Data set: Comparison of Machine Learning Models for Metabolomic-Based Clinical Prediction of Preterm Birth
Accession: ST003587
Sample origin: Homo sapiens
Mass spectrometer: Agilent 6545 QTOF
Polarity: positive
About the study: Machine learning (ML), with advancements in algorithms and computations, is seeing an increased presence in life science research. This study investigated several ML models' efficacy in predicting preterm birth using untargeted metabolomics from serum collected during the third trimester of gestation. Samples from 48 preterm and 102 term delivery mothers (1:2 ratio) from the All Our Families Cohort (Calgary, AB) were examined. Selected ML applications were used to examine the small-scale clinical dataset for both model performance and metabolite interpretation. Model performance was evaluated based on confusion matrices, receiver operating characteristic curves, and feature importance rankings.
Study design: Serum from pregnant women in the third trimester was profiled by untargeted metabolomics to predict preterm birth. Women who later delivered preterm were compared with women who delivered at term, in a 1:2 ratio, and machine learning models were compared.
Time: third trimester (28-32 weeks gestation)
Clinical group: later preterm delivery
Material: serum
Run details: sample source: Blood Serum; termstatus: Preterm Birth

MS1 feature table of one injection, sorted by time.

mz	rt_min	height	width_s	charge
408.122	9.98	4.2e2	3	-
639.385	9.98	2.8e2	2	-
487.832	9.98	5.9e2	13	-
370.257	9.98	5.8e2	5	-
449.149	9.98	2.7e2	2	-
221.116	9.99	3.1e2	3	-
539.317	9.99	5.6e2	6	-
490.812	10.02	6.9e2	12	-
629.396	10.02	4.0e2	13	2
246.624	10.03	7.6e2	4	-
327.192	10.03	3.6e2	5	-
112.966	10.03	3.7e2	3	-
498.256	10.03	2.8e2	2	-
140.961	10.04	4.1e2	20	-
477.277	10.04	3.3e2	2	-
305.209	10.04	3.2e2	4	-
100.076	10.04	3.0e2	5	-
311.145	10.04	3.8e2	7	-
269.207	10.04	3.2e2	6	-
279.156	10.04	2.8e2	2	-
607.384	10.05	5.9e2	14	2
255.193	10.05	3.7e2	3	-
488.334	10.06	3.6e2	9	-
119.959	10.06	2.9e2	6	-
429.143	10.07	5.7e2	4	-
186.981	10.07	2.6e2	3	-
154.966	10.08	3.4e2	4	-
468.799	10.08	7.9e2	12	2
465.820	10.09	6.3e2	11	2
204.139	10.10	2.8e2	2	-
597.280	10.11	3.3e2	6	-
297.648	10.11	3.8e2	6	-
298.145	10.13	5.7e2	6	-
295.645	10.13	5.4e2	7	-
467.260	10.13	5.1e2	7	-
276.633	10.13	4.4e2	4	-
524.299	10.13	3.0e2	2	-
576.279	10.13	3.8e2	5	-
586.307	10.14	8.5e2	5	-
580.291	10.14	7.7e2	6	-
570.261	10.14	3.0e2	2	-
603.298	10.14	6.7e2	4	-
296.146	10.14	4.8e2	7	-
568.335	10.15	6.6e2	5	-
595.257	10.15	3.4e2	4	-
275.633	10.15	2.5e2	3	-
267.172	10.15	7.3e2	4	-
98.984	10.15	4.5e2	6	-
292.654	10.16	3.5e2	5	-
585.370	10.17	7.1e2	12	-
400.377	10.17	3.5e2	4	-
445.313	10.17	3.1e2	4	-
582.893	10.18	3.7e2	8	-
101.071	10.18	3.3e2	7	-
284.331	10.19	3.4e2	2	-
250.178	10.19	4.5e2	36	-
585.871	10.20	4.1e2	11	-
212.053	10.20	3.0e2	1	-
443.806	10.21	5.8e2	11	-
314.341	10.22	3.7e2	9	-
563.357	10.23	9.8e2	14	2
635.432	10.23	9.7e2	10	1
343.223	10.23	4.6e2	3	-
319.224	10.24	8.4e2	5	-
522.354	10.24	6.8e2	6	-
141.958	10.24	3.1e2	4	-
544.335	10.24	2.9e2	3	-
560.879	10.24	5.1e2	11	-
280.654	10.25	3.7e2	1	-
345.166	10.26	4.0e2	4	-
140.961	10.26	3.3e2	6	-
154.966	10.27	3.6e2	10	-
263.198	10.27	3.1e2	2	-
119.959	10.28	2.9e2	5	-
204.139	10.29	6.2e2	5	-
100.076	10.29	2.5e2	4	-
243.135	10.30	4.8e2	12	-
140.961	10.31	3.9e2	24	-
825.552	10.31	4.3e2	10	-
541.846	10.32	6.8e2	13	-
101.071	10.32	3.8e2	2	-
539.368	10.33	3.1e2	8	-
424.773	10.34	5.6e2	13	-
480.307	10.34	1.1e3	4	1
502.289	10.34	3.8e2	3	-
658.417	10.34	3.2e2	2	-
112.966	10.34	3.1e2	13	-
141.958	10.35	3.3e2	6	-
259.631	10.35	3.1e2	3	-
541.344	10.35	1.1e3	13	-
178.088	10.36	9.0e2	3	-
591.406	10.36	8.9e2	9	-
347.265	10.36	3.6e2	3	-
399.174	10.36	4.5e2	3	-
437.192	10.36	3.9e2	52	-
198.601	10.36	3.3e2	2	-
195.095	10.37	6.3e2	3	-
538.866	10.37	4.7e2	17	-
421.793	10.37	4.7e2	10	-
409.265	10.37	3.7e2	6	-
